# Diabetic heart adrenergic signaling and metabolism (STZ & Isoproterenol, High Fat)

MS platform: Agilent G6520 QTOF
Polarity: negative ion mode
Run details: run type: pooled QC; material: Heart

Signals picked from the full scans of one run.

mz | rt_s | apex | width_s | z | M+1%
339.010 | 845 | 9.0e3 | 9 | 1 | 15
392.942 | 845 | 8.6e3 | 6 | - | -
376.965 | 845 | 8.5e3 | 9 | 1 | 13
317.029 | 846 | 4.0e4 | 8 | 1 | 13
301.055 | 846 | 1.5e4 | 8 | 1 | 12
146.040 | 849 | 6.1e5 | 11 | 1 | 6
128.030 | 850 | 8.3e4 | 11 | 1 | 8
331.045 | 850 | 7.0e4 | 9 | 1 | 13
102.052 | 850 | 6.7e4 | 11 | 1 | 8
183.995 | 850 | 5.5e4 | 14 | 1 | 7
368.999 | 850 | 2.8e4 | 10 | 1 | 13
315.071 | 850 | 2.7e4 | 9 | 1 | 14
353.025 | 850 | 2.1e4 | 10 | 1 | 13
390.981 | 850 | 1.6e4 | 10 | 1 | 14
406.954 | 850 | 1.5e4 | 10 | 1 | 15
375.006 | 850 | 6.0e3 | 10 | 1 | 16
168.021 | 851 | 2.5e4 | 13 | 1 | 7
257.925 | 853 | 5.5e3 | 13 | - | -
239.960 | 853 | 5.1e3 | 14 | - | -
236.853 | 864 | 7.1e3 | 49 | - | -
220.879 | 866 | 6.6e3 | 72 | - | -
428.014 | 870 | 6.9e3 | 9 | 1 | 14
540.039 | 871 | 3.2e4 | 11 | 1 | 19
577.994 | 871 | 7.7e3 | 11 | 1 | 22
138.935 | 889 | 5.0e3 | 123 | - | -
239.025 | 911 | 6.3e3 | 10 | 1 | 11
445.039 | 929 | 1.7e4 | 11 | 1 | 16
344.021 | 948 | 6.2e3 | 30 | - | -
306.066 | 950 | 6.0e4 | 30 | 1 | 14
168.036 | 950 | 5.8e3 | 20 | 1 | 7
328.047 | 953 | 4.9e3 | 32 | - | -
140.005 | 983 | 1.1e4 | 13 | - | -
425.067 | 1099 | 9.8e3 | 13 | 1 | 19
154.940 | 1105 | 6.3e3 | 281 | - | -
318.066 | 1111 | 1.9e4 | 21 | 1 | 18
208.926 | 1113 | 5.1e3 | 138 | - | -
172.950 | 1117 | 9.5e3 | 263 | - | -
286.902 | 1117 | 8.1e3 | 115 | 1 | 19
232.916 | 1118 | 2.2e4 | 122 | - | -
224.015 | 1121 | 4.0e4 | 9 | 1 | 8
124.002 | 1121 | 1.5e4 | 9 | 1 | 4
188.048 | 1128 | 5.2e3 | 8 | - | -
613.122 | 1131 | 6.8e3 | 9 | 1 | 26
174.033 | 1134 | 5.6e4 | 8 | 1 | 15
130.045 | 1134 | 1.3e4 | 8 | - | -
628.037 | 1136 | 4.8e3 | 9 | - | -
606.056 | 1137 | 3.1e4 | 9 | 1 | 22
399.087 | 1141 | 2.9e4 | 9 | 1 | 15
147.023 | 1141 | 2.2e4 | 7 | 1 | 8
129.014 | 1141 | 9.8e3 | 7 | - | -
117.013 | 1145 | 7.0e3 | 8 | - | -
289.024 | 1145 | 5.8e3 | 5 | - | -
187.089 | 1146 | 7.2e3 | 9 | 1 | 15
133.008 | 1149 | 2.0e5 | 15 | 1 | 5
114.998 | 1149 | 7.7e4 | 15 | - | -
275.012 | 1149 | 7.5e4 | 9 | 1 | 10
274.015 | 1149 | 2.0e4 | 9 | - | -
71.011 | 1149 | 1.7e4 | 15 | - | -
135.023 | 1149 | 1.7e4 | 11 | 1 | 7
279.025 | 1149 | 9.1e3 | 10 | - | -
308.981 | 1149 | 7.1e3 | 10 | 1 | 18
119.024 | 1151 | 7.7e3 | 11 | - | -
236.979 | 1153 | 1.3e4 | 21 | - | -
314.955 | 1153 | 8.3e3 | 24 | - | -
582.043 | 1161 | 5.2e3 | 9 | 1 | 23
560.063 | 1162 | 3.6e4 | 10 | 1 | 20
229.003 | 1166 | 8.5e4 | 9 | 1 | 7
138.973 | 1166 | 1.2e4 | 12 | - | -
96.965 | 1167 | 2.2e4 | 10 | - | -
459.016 | 1167 | 1.7e4 | 6 | 1 | 14
384.954 | 1167 | 1.1e4 | 9 | 1 | 19
270.957 | 1167 | 6.9e3 | 9 | - | -
306.978 | 1167 | 6.2e3 | 9 | 1 | 17
401.012 | 1169 | 2.2e4 | 7 | 1 | 10
192.980 | 1169 | 5.5e3 | 10 | - | -
300.038 | 1169 | 5.0e3 | 9 | 1 | 10
170.999 | 1171 | 9.7e4 | 9 | 1 | 4
343.008 | 1171 | 1.4e4 | 8 | 1 | 10
248.973 | 1171 | 5.7e3 | 10 | 1 | 10
212.953 | 1171 | 5.7e3 | 10 | 1 | 10
326.949 | 1172 | 1.8e4 | 10 | 1 | 17
784.126 | 1173 | 3.4e4 | 14 | 1 | 36
265.033 | 1174 | 1.4e4 | 9 | - | -
289.022 | 1175 | 8.7e3 | 10 | 1 | 12
357.077 | 1177 | 2.7e4 | 28 | 1 | 15
489.026 | 1177 | 5.3e3 | 7 | 1 | 15
259.012 | 1178 | 6.4e4 | 10 | 1 | 8
210.993 | 1178 | 6.9e3 | 9 | - | -
382.087 | 1182 | 6.5e4 | 10 | 1 | 17
309.090 | 1183 | 8.4e3 | 9 | 1 | 19
709.089 | 1187 | 6.3e3 | 8 | 1 | 26
322.033 | 1187 | 6.3e3 | 9 | - | -
323.017 | 1190 | 3.6e4 | 9 | 1 | 11
305.057 | 1190 | 1.6e4 | 12 | 2 | 23
611.126 | 1191 | 1.9e5 | 12 | 1 | 26
633.107 | 1191 | 2.1e4 | 12 | 1 | 27
306.064 | 1191 | 1.3e4 | 15 | 1 | 13
649.079 | 1191 | 8.9e3 | 13 | 1 | 31
304.050 | 1191 | 6.6e3 | 11 | - | -
288.937 | 1195 | 8.4e3 | 8 | - | -
286.901 | 1200 | 6.8e3 | 13 | - | -
232.915 | 1201 | 2.1e4 | 12 | - | -
208.926 | 1201 | 5.1e3 | 15 | - | -
579.973 | 1209 | 5.2e3 | 8 | 1 | 37
404.001 | 1210 | 9.5e3 | 12 | - | -
383.998 | 1210 | 8.3e3 | 12 | - | -
368.025 | 1211 | 2.2e4 | 11 | 1 | 14
501.994 | 1211 | 1.9e4 | 10 | 1 | 25
134.041 | 1211 | 8.6e3 | 12 | - | -
346.044 | 1212 | 6.3e5 | 13 | 1 | 12
361.062 | 1212 | 2.4e4 | 13 | - | -
424.019 | 1212 | 2.1e4 | 10 | 1 | 19
715.079 | 1212 | 1.4e4 | 9 | 1 | 29
731.053 | 1212 | 5.8e3 | 9 | 1 | 28
693.098 | 1213 | 9.2e4 | 8 | 1 | 25
406.005 | 1213 | 1.2e4 | 11 | 1 | 17
708.116 | 1213 | 7.5e3 | 8 | 1 | 21
210.992 | 1213 | 5.5e3 | 12 | - | -
558.047 | 1215 | 1.8e4 | 62 | 1 | 23
503.983 | 1215 | 1.0e4 | 6 | 1 | 22
444.018 | 1216 | 5.5e4 | 7 | 1 | 14
465.999 | 1216 | 1.5e4 | 8 | 1 | 15
481.973 | 1216 | 5.3e3 | 7 | - | -
112.932 | 1219 | 3.0e4 | 8 | - | -
176.929 | 1225 | 1.0e4 | 29 | - | -
198.910 | 1225 | 9.2e3 | 32 | - | -
216.920 | 1226 | 1.6e4 | 33 | - | -
334.867 | 1226 | 6.2e3 | 26 | 1 | 12
236.894 | 1227 | 1.6e4 | 37 | - | -
194.937 | 1228 | 4.9e3 | 25 | - | -
254.904 | 1230 | 9.8e3 | 37 | - | -
174.939 | 1235 | 1.3e4 | 50 | - | -
314.877 | 1236 | 9.8e3 | 37 | - | -
296.861 | 1242 | 8.0e3 | 37 | 1 | 12
252.914 | 1253 | 6.0e3 | 33 | - | -
294.871 | 1255 | 7.6e3 | 27 | - | -
234.905 | 1257 | 1.6e4 | 40 | - | -
312.880 | 1257 | 9.8e3 | 28 | 1 | 19
306.066 | 1267 | 5.6e3 | 45 | - | -
286.901 | 1283 | 7.7e3 | 27 | - | -
208.926 | 1285 | 4.8e3 | 28 | - | -
232.916 | 1286 | 2.4e4 | 28 | - | -
384.020 | 1293 | 5.0e3 | 8 | - | -
272.873 | 1294 | 1.5e4 | 8 | 1 | 24
362.039 | 1295 | 5.5e4 | 9 | 1 | 15
710.076 | 1296 | 9.4e3 | 8 | 1 | 28
696.069 | 1301 | 2.2e4 | 19 | 1 | 26
562.944 | 1301 | 6.1e3 | 16 | 1 | 27
347.028 | 1303 | 6.2e5 | 26 | 1 | 12
502.978 | 1303 | 2.2e4 | 17 | 1 | 23
406.989 | 1303 | 1.3e4 | 22 | 1 | 20
135.025 | 1303 | 8.5e3 | 26 | 1 | 9
444.997 | 1303 | 5.7e3 | 25 | - | -
210.992 | 1303 | 5.7e3 | 27 | 1 | 9
369.009 | 1304 | 4.1e4 | 28 | 1 | 13
425.003 | 1304 | 2.4e4 | 19 | 1 | 19
384.982 | 1304 | 1.4e4 | 29 | - | -
695.066 | 1305 | 8.7e4 | 20 | - | -
1043.104 | 1305 | 7.1e3 | 19 | 1 | 44
717.047 | 1306 | 1.8e4 | 23 | 1 | 28
404.985 | 1306 | 6.5e3 | 28 | 1 | 18
580.954 | 1306 | 5.9e3 | 17 | - | -
733.020 | 1308 | 6.1e3 | 23 | - | -
446.952 | 1313 | 2.3e4 | 11 | 1 | 22
194.898 | 1315 | 5.7e4 | 13 | - | -
134.888 | 1315 | 1.7e4 | 10 | - | -
176.888 | 1315 | 1.2e4 | 13 | - | -
195.897 | 1315 | 9.2e3 | 13 | - | -
136.885 | 1315 | 5.9e3 | 10 | - | -
272.873 | 1316 | 3.1e4 | 12 | 1 | 22
116.923 | 1316 | 9.3e3 | 11 | - | -
350.848 | 1316 | 6.7e3 | 14 | 1 | 30
289.057 | 1326 | 6.2e4 | 8 | 1 | 14
271.047 | 1327 | 5.4e4 | 8 | 1 | 12
336.005 | 1327 | 7.8e3 | 9 | 1 | 11
405.059 | 1328 | 7.6e3 | 8 | 1 | 17
330.564 | 1328 | 7.5e3 | 9 | 2 | 31
662.137 | 1329 | 2.1e4 | 9 | 1 | 28
358.023 | 1329 | 9.1e3 | 9 | 1 | 17
298.059 | 1330 | 1.4e5 | 8 | 1 | 11
320.040 | 1330 | 5.9e3 | 9 | - | -
232.915 | 1336 | 1.9e4 | 20 | - | -
286.902 | 1337 | 5.3e3 | 21 | 1 | 17
205.027 | 1339 | 1.2e4 | 8 | 1 | 10
175.032 | 1340 | 4.9e3 | 5 | - | -
197.031 | 1346 | 1.7e4 | 19 | - | -
293.986 | 1347 | 7.9e3 | 19 | - | -
191.012 | 1348 | 1.9e5 | 17 | 1 | 7
172.998 | 1349 | 5.5e3 | 19 | - | -
111.004 | 1350 | 3.8e4 | 18 | - | -
294.983 | 1350 | 3.2e4 | 19 | 1 | 15
129.013 | 1350 | 7.1e3 | 17 | 1 | 7
372.958 | 1351 | 4.1e4 | 21 | 1 | 20
371.962 | 1351 | 9.9e3 | 21 | - | -
450.934 | 1353 | 7.0e3 | 22 | - | -
742.044 | 1355 | 6.0e3 | 9 | 1 | 26
426.009 | 1451 | 8.0e4 | 11 | 1 | 13
447.989 | 1451 | 1.0e4 | 12 | 1 | 14
338.977 | 1460 | 7.6e3 | 11 | 1 | 8
292.881 | 1490 | 6.0e3 | 129 | - | -
134.041 | 1490 | 5.4e3 | 15 | 1 | 17
484.033 | 1491 | 1.4e4 | 13 | 1 | 21
462.052 | 1492 | 1.0e5 | 13 | 1 | 18
260.504 | 1492 | 7.7e3 | 13 | 2 | 30
230.521 | 1493 | 3.2e4 | 15 | 2 | 19
208.527 | 1493 | 6.0e3 | 15 | 2 | 24
522.016 | 1493 | 5.6e3 | 11 | 1 | 26
308.496 | 1494 | 1.4e4 | 15 | 2 | 31
154.940 | 1519 | 1.1e4 | 318 | - | -
336.887 | 1567 | 6.2e3 | 262 | 1 | 29
258.911 | 1568 | 7.5e3 | 345 | - | -
172.950 | 1570 | 1.6e4 | 322 | - | -
426.008 | 1582 | 1.7e4 | 11 | 1 | 14
208.926 | 1593 | 5.5e3 | 135 | - | -
232.915 | 1597 | 2.4e4 | 271 | - | -
286.901 | 1599 | 8.4e3 | 135 | - | -
289.047 | 1611 | 7.4e3 | 16 | - | -
211.071 | 1613 | 3.0e4 | 10 | 1 | 17
93.030 | 1613 | 2.3e4 | 10 | 1 | 8
271.090 | 1613 | 9.7e3 | 11 | 1 | 20
59.011 | 1613 | 9.3e3 | 10 | - | -
325.021 | 1613 | 8.5e3 | 13 | 1 | 23
637.311 | 1616 | 1.0e4 | 11 | 1 | 36
643.301 | 1621 | 9.6e3 | 12 | 1 | 44
593.286 | 1621 | 8.2e3 | 13 | 1 | 35
617.288 | 1621 | 6.4e3 | 12 | 1 | 39
619.300 | 1624 | 2.7e4 | 16 | 1 | 34
285.088 | 1624 | 1.4e4 | 10 | 1 | 29
248.963 | 1624 | 4.9e3 | 35 | - | -
265.138 | 1632 | 1.0e4 | 8 | 1 | 16
595.300 | 1634 | 7.0e3 | 11 | 1 | 30
519.094 | 1635 | 9.5e3 | 21 | 1 | 40
621.315 | 1637 | 3.8e4 | 13 | 1 | 32
421.213 | 1638 | 1.2e4 | 9 | 1 | 22
279.222 | 1639 | 1.7e4 | 21 | 1 | 23
465.114 | 1639 | 1.1e4 | 17 | 1 | 40
293.169 | 1639 | 5.4e3 | 9 | - | -
325.173 | 1641 | 5.6e3 | 8 | 1 | 20
255.223 | 1645 | 2.5e4 | 11 | 1 | 18
405.143 | 1646 | 6.6e4 | 14 | 1 | 32
281.238 | 1646 | 1.4e4 | 23 | 1 | 20
441.119 | 1647 | 7.1e4 | 15 | 1 | 33
543.084 | 1647 | 5.0e3 | 15 | 1 | 49
923.479 | 1654 | 4.9e3 | 23 | 1 | 53
283.254 | 1660 | 1.3e4 | 13 | 1 | 19
834.505 | 1664 | 1.9e4 | 55 | - | -
886.527 | 1666 | 5.4e3 | 65 | - | -
835.508 | 1668 | 9.5e3 | 56 | - | -
515.136 | 1669 | 6.1e3 | 17 | 1 | 40
885.524 | 1670 | 1.1e4 | 63 | - | -
861.525 | 1671 | 4.5e4 | 58 | - | -
862.528 | 1682 | 2.5e4 | 59 | 1 | 33
836.518 | 1695 | 1.1e4 | 87 | - | -
812.511 | 1703 | 5.0e3 | 70 | - | -
599.213 | 1704 | 1.3e4 | 21 | 1 | 51
635.189 | 1705 | 4.2e4 | 24 | 1 | 49
837.522 | 1708 | 5.5e3 | 78 | 1 | 33
810.504 | 1712 | 3.3e4 | 71 | 1 | 49
889.544 | 1725 | 8.8e3 | 85 | - | -
695.153 | 1726 | 5.7e3 | 34 | 1 | 54
331.255 | 1726 | 4.9e3 | 77 | - | -
887.539 | 1730 | 5.3e4 | 87 | 1 | 51
899.538 | 1756 | 5.4e3 | 82 | 1 | 63
786.504 | 1758 | 1.5e4 | 52 | - | -
787.506 | 1762 | 7.3e3 | 54 | - | -
829.259 | 1782 | 6.6e3 | 58 | 1 | 71
793.283 | 1789 | 5.2e3 | 40 | - | -
836.519 | 1804 | 8.6e3 | 55 | 1 | 57
812.519 | 1808 | 7.1e3 | 58 | - | -
894.562 | 1826 | 2.8e4 | 238 | 1 | 56
763.488 | 1827 | 3.4e4 | 139 | - | -
892.580 | 1833 | 1.4e4 | 228 | - | -
762.485 | 1835 | 7.2e4 | 140 | - | -
790.507 | 1845 | 8.3e3 | 132 | - | -
788.500 | 1852 | 5.1e4 | 137 | 1 | 51
893.583 | 1853 | 8.1e3 | 233 | - | -
868.552 | 1859 | 1.5e4 | 368 | 1 | 56
864.548 | 1866 | 7.2e3 | 251 | - | -
794.528 | 1938 | 1.2e4 | 162 | - | -
795.531 | 1954 | 6.0e3 | 159 | - | -
738.483 | 1974 | 8.6e3 | 102 | - | -
818.564 | 1974 | 7.1e3 | 184 | - | -
747.492 | 1987 | 4.0e4 | 98 | - | -
746.489 | 1996 | 8.5e4 | 97 | - | -
764.499 | 1996 | 1.6e4 | 97 | 1 | 52
870.558 | 2008 | 1.6e4 | 214 | - | -
773.508 | 2016 | 2.5e4 | 72 | - | -
280.225 | 2016 | 6.6e3 | 93 | - | -
772.504 | 2021 | 5.0e4 | 72 | - | -
279.222 | 2024 | 3.1e4 | 96 | - | -
871.562 | 2029 | 8.5e3 | 189 | - | -
714.486 | 2032 | 8.2e3 | 53 | 1 | 46
651.455 | 2032 | 4.9e3 | 88 | - | -
740.500 | 2042 | 7.9e3 | 56 | - | -
776.503 | 2045 | 8.6e3 | 55 | 1 | 52
